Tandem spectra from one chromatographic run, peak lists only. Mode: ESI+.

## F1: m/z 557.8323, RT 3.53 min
89.0603  64%
91.0658  13%
133.0854  86%
144.0777  31%
163.0238  14%
166.0929  22%
177.1110  60%
188.1047  30%
195.0895  12%
210.1247  22%
232.1286  17%
241.1358  13%
254.0426  14%
254.1419  35%
298.1750  16%
299.1513  12%
310.1898  12%
321.6826  13%
328.2012  12%
353.2288  16%
397.2455  28%
428.2742  14%
438.2064  12%
492.7297  15%
493.1651  12%
538.3167  28%
546.8327  29%
547.3507  26%
547.8502  21%
548.0924  13%
549.3266  100%
549.8085  19%
550.3450  27%
555.3661  22%

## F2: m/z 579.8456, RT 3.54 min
87.0451  21%
89.0592  78%
133.0850  94%
134.0850  13%
166.0889  27%
177.1113  51%
188.0986  20%
199.0909  14%
210.1145  42%
221.1387  16%
232.1304  10%
236.0470  13%
243.1515  20%
254.1414  77%
276.1547  25%
299.1889  13%
309.1916  14%
378.0959  11%
471.7641  12%
523.2682  10%
567.5886  10%
569.3541  11%
571.3256  84%
571.8373  19%
572.3276  28%
576.2837  16%
577.3780  18%
579.8463  100%

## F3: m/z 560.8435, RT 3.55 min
89.0608  100%
99.0462  7%
102.0675  23%
133.0869  81%
136.0211  6%
146.0934  12%
155.1007  22%
166.0816  6%
177.1113  66%
181.0957  7%
186.1201  7%
188.1064  12%
193.1536  7%
198.9787  8%
199.1284  48%
209.1422  7%
219.1167  12%
221.1383  37%
222.1485  7%
230.1428  6%
237.0748  6%
237.2819  6%
243.1533  19%
250.0725  6%
256.1549  9%
263.1485  9%
309.1888  12%
316.9671  6%
376.9839  7%
508.7379  7%
527.8223  9%
544.2227  7%
549.3095  10%
557.8157  7%
558.2833  9%
558.3558  13%

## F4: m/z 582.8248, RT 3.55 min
89.0597  20%
131.0678  6%
132.9939  4%
133.0870  20%
166.0900  4%
188.1036  8%
193.0442  6%
209.0458  6%
221.1351  6%
232.1301  9%
262.1228  4%
276.1628  6%
277.0944  7%
289.1740  6%
298.1489  4%
393.1933  5%
525.2935  5%
547.2194  5%
558.0149  4%
571.2955  6%
571.3328  16%
571.8387  5%
572.8514  5%
578.3370  4%
579.3133  13%
579.8398  25%
580.3464  12%
580.8496  8%
580.9966  4%
581.2247  4%
582.8231  100%

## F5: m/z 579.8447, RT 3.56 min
87.0415  16%
89.0604  47%
90.0639  16%
133.0551  12%
133.0867  100%
144.0773  12%
166.0770  15%
167.0907  13%
177.1101  69%
178.1254  11%
188.1031  22%
194.0521  14%
210.1129  21%
221.1443  12%
254.1401  41%
274.1898  15%
276.1527  22%
298.1638  29%
298.6766  14%
320.1731  17%
329.1873  13%
331.2061  11%
349.1755  12%
393.2174  12%
418.1317  11%
549.3165  11%
568.8487  28%
569.3276  24%
571.3266  69%
571.8398  39%
577.3613  15%
577.8685  25%
579.8492  67%

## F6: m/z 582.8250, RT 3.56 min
87.0417  10%
89.0591  42%
107.0670  8%
130.9972  12%
133.0858  53%
143.9783  9%
144.0780  18%
146.0931  18%
157.0856  9%
161.0399  9%
166.0878  8%
177.1080  65%
178.9967  9%
210.1095  16%
221.1413  17%
238.1175  8%
243.1558  9%
272.0923  9%
276.1583  10%
287.1515  13%
332.1233  9%
376.1722  8%
401.1120  9%
464.6667  9%
478.4907  8%
492.2105  8%
531.2667  11%
560.3089  8%
571.3269  11%
571.8414  12%
572.3290  17%
579.8488  40%
580.3207  12%
580.8419  15%
581.3165  9%
582.8261  100%

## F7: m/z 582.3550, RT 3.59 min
87.0426  16%
89.0599  74%
102.0669  10%
109.0772  5%
113.0613  7%
115.0720  7%
124.0788  8%
131.0662  6%
133.0847  100%
134.0938  12%
144.0790  5%
155.0972  24%
156.1004  6%
157.0807  5%
175.0959  14%
177.1120  40%
178.1119  13%
190.0500  5%
199.1253  42%
205.1214  6%
221.1387  29%
243.1552  8%
254.1488  8%
265.1657  24%
283.1703  7%
298.1656  5%
330.1892  5%
340.2141  5%
363.1042  5%
406.2497  5%
410.1968  5%
467.0497  5%
531.2065  6%
534.1157  5%
579.8768  7%
580.3486  13%

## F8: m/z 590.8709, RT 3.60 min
89.0591  100%
101.0582  11%
102.0673  11%
124.0813  10%
131.0733  25%
133.0848  53%
141.9693  10%
147.0637  13%
155.0923  12%
177.1102  44%
188.1068  11%
199.1321  19%
208.1398  10%
221.1364  29%
232.1213  17%
240.1464  10%
261.0551  12%
265.1393  10%
267.1095  10%
276.1590  15%
281.9809  10%
282.1360  9%
293.0690  9%
298.1523  18%
321.2118  10%
327.2036  10%
339.7076  11%
474.3070  12%
476.3131  9%
514.4613  13%
527.3236  12%
582.3541  18%
589.3100  41%

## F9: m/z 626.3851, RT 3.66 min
87.0449  3%
89.0597  4%
124.0765  2%
133.0852  14%
164.1068  3%
177.1103  4%
182.9704  3%
208.9219  3%
243.9410  5%
245.9361  7%
246.9192  4%
247.9289  3%
267.9363  4%
269.9352  3%
285.9492  3%
287.9363  3%
288.9295  5%
289.9500  2%
290.9339  3%
291.9437  3%
312.9400  3%
333.9636  3%
393.9766  3%
394.9710  3%
456.9922  5%
458.9959  2%
475.9983  3%
476.9933  6%
541.0068  9%
542.0209  3%
559.0151  5%
622.0259  7%
622.9555  3%
623.0314  100%
623.9805  3%
624.0355  24%

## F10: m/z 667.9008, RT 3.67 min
80.0545  16%
81.0746  22%
87.0463  20%
133.0814  100%
142.0932  15%
155.0981  18%
166.0916  15%
175.0942  15%
177.1095  67%
188.1029  18%
222.1156  14%
232.1411  32%
254.7142  20%
284.1681  17%
326.0027  19%
329.1877  17%
386.1940  13%
410.9531  18%
419.2319  20%
459.1058  15%
460.2500  16%
478.2332  14%
479.1214  15%
549.3143  17%
556.2114  17%
581.2725  24%
606.8295  14%
613.3546  14%
622.0112  20%
623.0168  16%
656.9067  16%
657.4171  25%
659.3926  73%
659.8875  27%
665.4102  50%
665.9074  24%

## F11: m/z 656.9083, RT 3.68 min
87.0452  14%
89.0599  100%
124.0805  9%
133.0854  84%
146.0898  11%
173.0049  10%
173.0831  10%
175.0961  11%
177.1133  14%
188.1149  9%
189.1018  8%
215.1255  8%
221.1369  10%
221.9312  9%
230.1391  11%
232.1281  14%
232.8784  22%
239.1431  21%
243.1482  10%
251.1902  11%
252.1766  10%
254.1367  12%
265.1698  14%
290.0511  12%
330.1526  9%
331.1721  9%
347.1597  8%
392.9282  9%
395.0865  9%
405.6649  10%
440.0800  11%
463.2230  11%
568.8447  12%
569.2587  9%
655.3483  37%
656.9013  12%

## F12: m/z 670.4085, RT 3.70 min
80.0568  22%
89.0590  59%
115.0741  9%
120.0816  15%
124.0790  13%
133.0858  100%
136.9290  10%
144.0722  17%
177.1107  99%
199.1249  28%
210.1077  10%
221.1406  67%
222.0203  12%
235.1168  10%
243.1450  43%
265.1641  15%
287.1738  11%
302.1195  9%
314.1336  10%
331.1747  11%
344.0796  14%
406.2444  11%
415.2517  11%
430.7466  10%
459.1916  11%
474.1687  10%
543.2253  11%
547.3535  10%
606.2960  10%
622.0270  9%
644.9573  12%
649.3167  13%
655.2028  10%
667.3892  11%
667.4971  13%
668.4078  33%

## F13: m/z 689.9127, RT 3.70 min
89.0594  22%
133.0804  37%
147.0801  33%
151.0962  20%
153.0825  17%
166.0902  17%
177.1119  24%
191.1364  18%
210.1125  23%
221.1423  24%
251.1192  25%
271.0363  19%
276.1493  21%
284.1473  18%
298.1753  19%
329.1018  25%
391.1658  22%
410.4034  20%
444.6751  20%
465.0640  21%
494.0530  26%
504.2359  24%
597.8489  24%
617.1124  21%
661.6572  22%
667.3511  22%
667.3915  27%
676.9850  18%
678.8918  18%
679.4202  21%
680.0898  20%
681.3713  18%
687.9485  29%
688.2332  18%
688.3744  18%
689.9149  100%

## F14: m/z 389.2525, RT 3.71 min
83.0886  6%
87.0459  4%
149.0198  4%
167.0193  4%
213.0222  4%
224.0267  4%
230.9103  3%
231.0252  3%
232.0950  4%
242.7327  6%
242.9420  3%
244.8885  3%
245.9227  4%
246.0982  5%
258.0226  6%
264.1161  4%
267.2123  4%
267.9881  3%
289.1936  3%
294.2112  5%
307.0629  4%
315.0307  3%
328.6987  3%
329.1164  4%
339.9313  4%
345.9500  5%
355.8120  4%
355.8867  4%
360.9357  4%
371.1308  4%
371.1869  4%
373.1119  4%
373.1346  4%
387.1948  4%
387.7364  5%
389.2512  100%

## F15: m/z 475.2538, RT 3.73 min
80.0529  6%
87.0405  8%
89.0591  21%
109.0828  4%
109.9510  5%
131.0001  5%
133.0868  14%
134.0906  4%
139.0527  5%
144.0769  9%
146.0943  6%
149.0990  5%
159.0446  4%
161.0631  6%
166.0851  10%
210.1020  4%
211.1108  4%
219.1166  8%
223.0958  4%
227.1072  7%
232.1328  4%
250.8025  4%
254.1453  12%
264.9611  6%
265.1415  4%
321.0486  4%
321.1472  4%
331.1805  5%
333.1366  4%
343.1421  4%
349.0615  4%
353.1130  6%
404.0233  5%
421.3530  5%
470.5120  4%
475.2491  100%

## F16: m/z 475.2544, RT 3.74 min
80.0550  18%
87.0428  14%
89.0594  79%
91.0231  11%
102.0683  27%
111.0704  9%
120.0022  8%
124.0821  38%
133.0851  63%
134.0858  12%
144.0751  10%
151.0986  10%
155.0914  15%
166.0884  37%
168.1047  25%
169.0984  9%
174.0714  9%
175.1011  12%
177.1118  44%
190.1194  9%
195.0949  12%
206.7685  12%
215.1162  8%
232.1331  10%
243.1471  9%
265.1736  9%
286.1571  10%
321.1434  10%
339.1654  8%
390.0988  13%
409.0739  9%
436.2578  16%
458.9876  12%
472.1551  10%
473.2210  12%
475.2475  100%

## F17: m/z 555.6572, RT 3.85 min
89.0610  16%
90.0615  14%
133.0834  14%
142.0703  12%
144.0618  8%
161.0485  8%
166.0887  12%
188.1084  9%
197.1159  12%
210.1170  17%
215.1283  100%
219.1140  11%
221.1328  9%
235.7996  8%
254.1425  19%
287.1174  7%
287.1516  7%
298.1695  10%
303.1911  11%
307.1267  7%
309.1992  7%
315.1260  9%
397.2105  9%
397.2706  8%
401.2132  8%
442.0905  7%
499.6548  8%
523.3093  14%
524.3132  17%
527.0338  9%
541.3265  20%
542.6675  12%
549.9771  7%
550.3224  7%
550.6709  15%
553.5489  8%

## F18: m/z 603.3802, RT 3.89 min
89.0581  19%
131.0726  4%
133.0852  12%
180.1024  11%
185.1203  5%
188.0982  5%
206.0427  6%
215.1280  100%
221.1373  6%
231.9754  4%
232.0070  4%
243.1630  4%
259.1578  7%
261.1539  4%
272.9317  4%
287.1415  4%
299.0352  5%
299.1930  5%
301.1602  12%
303.1792  14%
347.2033  6%
411.1249  4%
425.1845  4%
462.1068  4%
482.1603  5%
485.7131  5%
511.1161  5%
520.0006  5%
550.7570  4%
567.3333  13%
585.3296  5%
585.3643  5%
601.2252  5%
601.3121  6%
601.6832  5%
603.3806  12%

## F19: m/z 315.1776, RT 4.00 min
125.0204  6%
126.0851  8%
135.0389  7%
166.9117  8%
167.0193  8%
171.1111  8%
177.1234  7%
188.9577  6%
195.0435  11%
202.0463  5%
229.1309  8%
234.9280  7%
239.0480  8%
248.0817  8%
264.1065  9%
264.8208  6%
266.1771  7%
276.1679  7%
313.1986  8%
315.1786  100%

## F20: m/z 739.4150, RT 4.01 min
101.0574  5%
118.0638  9%
123.9549  6%
145.9810  6%
160.0760  7%
180.1013  8%
181.1026  6%
259.0104  8%
280.0868  6%
301.1559  7%
308.1255  6%
326.1151  7%
363.0398  6%
387.2358  9%
418.1788  7%
420.0784  6%
451.2137  8%
459.0710  6%
500.2701  6%
555.0920  6%
636.5797  6%
644.0156  8%
645.0181  6%
664.2455  6%
668.4951  6%
668.9467  9%
702.0816  6%
703.2510  6%
705.3983  8%
709.8250  7%
716.0066  6%
730.8775  13%
735.3504  7%
736.4718  9%
737.4589  8%
739.4119  100%

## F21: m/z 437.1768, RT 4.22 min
115.0507  6%
133.1033  9%
135.1183  9%
145.0659  7%
147.1180  6%
173.0960  6%
179.1497  7%
196.0959  8%
233.0658  6%
235.1357  37%
236.1346  14%
243.2879  8%
250.1366  9%
295.1505  8%
302.1737  9%
307.0512  7%
308.1779  11%
316.2133  7%
317.1395  14%
324.9918  10%
325.2064  11%
334.1369  11%
342.1310  10%
359.0063  10%
362.8671  6%
368.1722  10%
377.1655  34%
378.1489  6%
381.2118  7%
390.9505  6%
394.1379  13%
416.8375  9%
417.0240  7%
420.2635  8%
435.2182  7%
437.1810  100%

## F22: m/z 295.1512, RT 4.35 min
82.0616  6%
97.9901  5%
107.0871  5%
111.0815  8%
130.9929  5%
143.0685  4%
176.0459  9%
186.8740  5%
234.1105  4%
235.1288  16%
236.1405  8%
260.0075  6%
277.9398  4%
295.1476  100%

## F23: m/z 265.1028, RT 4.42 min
86.0941  5%
107.0835  6%
119.0587  4%
131.0818  7%
134.1003  4%
176.9159  5%
199.0498  5%
233.1236  8%
249.1113  4%
263.2437  5%
265.1023  100%

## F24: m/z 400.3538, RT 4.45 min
115.9584  6%
117.9459  5%
121.0952  6%
133.0312  5%
133.9656  6%
157.9742  7%
167.9650  5%
169.0773  5%
184.0865  5%
202.9810  8%
205.9889  7%
211.0729  8%
215.1001  5%
219.1313  7%
271.9567  5%
272.0319  5%
273.0923  5%
290.9269  7%
292.2283  5%
293.1804  5%
297.1646  6%
305.1419  5%
346.8693  6%
356.9957  5%
358.0692  5%
367.7227  6%
371.3976  5%
375.1714  5%
376.9908  6%
379.0008  6%
383.1813  5%
388.0027  7%
398.1848  6%
398.3400  99%
398.3886  8%
400.3565  100%

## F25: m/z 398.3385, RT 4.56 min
149.9435  2%
168.0744  3%
204.9897  3%
212.1093  3%
214.0635  3%
248.1219  2%
255.1746  3%
263.2903  4%
265.8514  2%
277.1438  3%
290.9772  2%
297.1730  3%
316.9827  4%
339.2137  3%
347.1620  3%
356.0974  2%
359.1989  2%
366.0093  4%
366.9896  5%
377.0102  6%
382.3122  2%
384.2391  2%
393.0287  4%
395.0204  2%
396.2255  9%
398.3409  100%

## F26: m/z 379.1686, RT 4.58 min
120.9439  10%
121.0982  21%
123.1115  7%
149.0949  8%
151.0930  8%
152.1515  10%
174.8786  6%
177.1280  25%
185.0475  10%
198.0773  9%
217.0336  5%
222.9636  6%
228.2088  7%
237.1436  27%
241.1428  6%
243.0976  5%
243.1455  8%
245.1853  5%
259.1250  18%
260.8790  6%
261.1337  7%
265.0218  5%
270.2256  10%
271.1202  9%
277.1165  6%
282.9166  6%
301.1627  5%
302.1744  6%
310.8545  8%
319.1548  56%
320.1599  11%
344.1043  7%
363.1622  7%
363.2096  7%
377.2151  7%
379.1709  100%

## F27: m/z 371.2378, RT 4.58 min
99.1119  7%
126.0977  7%
126.1128  9%
135.1173  8%
146.1059  5%
151.0620  11%
159.1128  20%
177.1298  14%
209.1060  11%
231.1645  8%
232.8843  5%
247.9292  5%
269.9995  6%
272.0952  5%
285.1050  10%
309.9500  4%
311.3012  8%
312.1603  5%
312.2752  11%
317.2116  9%
319.2201  5%
333.0114  5%
350.0066  8%
353.2387  5%
355.1678  8%
355.2707  6%
356.2642  11%
359.9968  8%
369.1869  5%
369.2277  6%
371.2403  100%

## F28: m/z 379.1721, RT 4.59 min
79.0525  16%
93.0707  13%
107.0828  7%
119.0824  8%
121.0639  14%
121.0988  38%
122.1052  20%
128.0583  8%
135.1174  9%
145.1046  8%
177.1289  42%
178.9767  8%
179.1423  8%
204.9895  8%
225.1926  7%
234.9658  7%
237.1501  23%
237.1815  8%
247.0956  8%
247.9008  10%
259.1490  10%
264.1942  7%
286.1825  10%
289.9407  8%
297.0057  9%
301.1693  22%
302.1597  7%
319.1555  31%
320.1423  9%
327.0886  10%
331.9544  12%
338.9901  9%
377.0294  9%
377.1291  10%
377.2250  12%
379.1678  100%

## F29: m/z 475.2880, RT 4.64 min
81.0714  6%
128.0762  7%
151.9775  7%
168.0575  8%
171.1439  10%
195.7955  10%
206.8874  11%
220.8595  9%
223.1531  7%
226.9992  11%
228.9206  10%
244.8492  7%
257.1645  6%
298.8021  7%
323.0849  7%
329.1311  6%
341.1898  9%
349.1899  7%
367.3331  7%
387.1120  10%
387.2169  6%
397.0776  9%
399.2104  6%
409.3324  7%
429.1621  6%
429.2771  22%
432.9845  10%
438.3353  10%
439.3278  8%
459.3166  13%
459.3769  8%
472.2960  6%
473.2931  6%
473.3242  7%
475.2885  100%

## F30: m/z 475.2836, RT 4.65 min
89.0591  5%
123.0775  5%
133.0540  3%
170.0206  4%
171.0838  4%
191.1011  5%
222.0187  4%
243.0501  4%
243.1591  4%
255.0974  5%
271.1639  5%
279.1728  5%
285.9522  3%
299.1122  5%
301.1099  5%
312.1618  4%
322.2107  4%
325.1668  4%
337.9934  3%
349.9978  5%
371.2372  10%
379.1643  4%
393.0125  4%
397.7202  5%
409.0758  5%
428.2704  4%
429.2795  4%
430.2947  4%
439.3085  5%
440.0237  8%
440.7401  4%
454.2829  5%
459.2926  4%
472.3496  4%
473.2523  8%
475.2895  100%

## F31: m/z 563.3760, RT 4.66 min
89.0607  7%
117.0913  5%
171.1275  8%
172.0737  7%
175.0809  9%
179.0207  7%
181.1611  9%
205.0313  7%
211.0410  6%
230.9368  6%
244.1799  5%
257.0255  7%
307.1933  5%
329.0996  8%
330.1936  5%
333.1517  5%
337.1006  6%
351.1021  7%
361.0246  7%
369.7324  6%
369.8171  5%
375.7144  6%
381.2074  6%
384.2094  5%
407.2668  5%
420.2123  5%
436.2248  5%
466.2094  6%
469.1866  5%
491.9992  6%
499.1415  6%
523.2510  5%
557.2734  6%
560.2921  5%
561.3351  10%
563.3801  100%

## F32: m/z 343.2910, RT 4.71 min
95.0115  6%
95.0868  6%
110.0275  9%
110.1045  7%
147.0762  8%
169.1545  7%
179.0221  8%
180.0738  5%
183.1706  11%
240.2308  100%
242.9007  10%
247.1105  5%
271.0297  9%
281.1743  5%
283.2631  8%
292.0637  5%
294.0423  6%
326.2567  7%

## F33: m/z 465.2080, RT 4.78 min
101.0610  9%
119.0869  10%
121.0631  8%
123.0763  7%
135.0771  8%
152.9724  12%
155.0843  7%
168.0083  7%
169.1243  7%
183.0024  9%
184.9470  8%
185.1290  7%
202.9929  7%
209.1582  10%
217.1436  7%
240.1439  9%
257.1017  7%
257.2209  15%
268.9893  9%
279.1529  8%
280.0352  8%
282.0083  7%
315.1941  7%
319.2386  7%
323.0723  7%
338.9713  10%
341.2317  7%
347.2202  7%
387.1852  7%
389.2148  9%
407.2321  8%
408.1848  6%
411.2054  6%
431.0347  7%
447.1960  8%
465.2140  100%

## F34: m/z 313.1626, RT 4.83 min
83.0861  8%
99.0422  5%
99.9842  5%
129.0301  6%
151.1074  7%
152.0485  7%
159.1084  6%
183.0790  9%
183.1329  8%
194.0690  6%
195.1394  8%
199.1804  7%
209.1093  8%
238.0065  7%
238.9161  4%
245.0534  5%
255.1255  5%
259.1589  8%
278.1000  6%
279.2161  7%
281.9102  7%
311.2004  7%
313.1652  100%

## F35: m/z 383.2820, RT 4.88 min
171.1374  100%
172.1396  15%
365.2547  11%
366.2637  3%

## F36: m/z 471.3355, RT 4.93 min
89.0593  3%
133.0853  4%
171.1370  100%
172.1405  12%
453.3049  17%
454.3107  4%

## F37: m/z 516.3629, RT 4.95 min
89.0595  5%
133.0854  5%
171.1371  100%
172.1411  12%
177.1114  2%
303.2161  2%
497.3314  16%
498.3342  6%
514.3577  23%

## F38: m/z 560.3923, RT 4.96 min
89.0591  5%
133.0848  5%
171.1370  100%
172.1397  9%
177.1103  3%
541.3579  18%
542.3630  5%
558.3846  37%
560.3907  2%

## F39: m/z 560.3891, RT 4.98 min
89.0585  5%
133.0847  5%
171.1369  100%
172.1405  11%
177.1117  3%
541.3559  18%
542.3688  4%
558.3844  40%
560.3927  3%

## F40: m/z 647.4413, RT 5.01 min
89.0603  6%
133.0854  7%
171.1370  100%
172.1405  10%
177.1103  3%
629.4120  12%
630.4178  4%
647.4409  19%

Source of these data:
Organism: Homo sapiens
Instrument: maXis impact HD
Preparation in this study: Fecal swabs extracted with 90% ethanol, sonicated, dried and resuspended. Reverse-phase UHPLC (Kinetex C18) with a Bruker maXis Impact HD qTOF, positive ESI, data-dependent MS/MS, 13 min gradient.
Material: stool (fecal swab)
Extract: 90% ethanol-water
Method: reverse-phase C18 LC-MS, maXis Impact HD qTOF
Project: American Gut Phase 1 - Metabolomics
MassIVE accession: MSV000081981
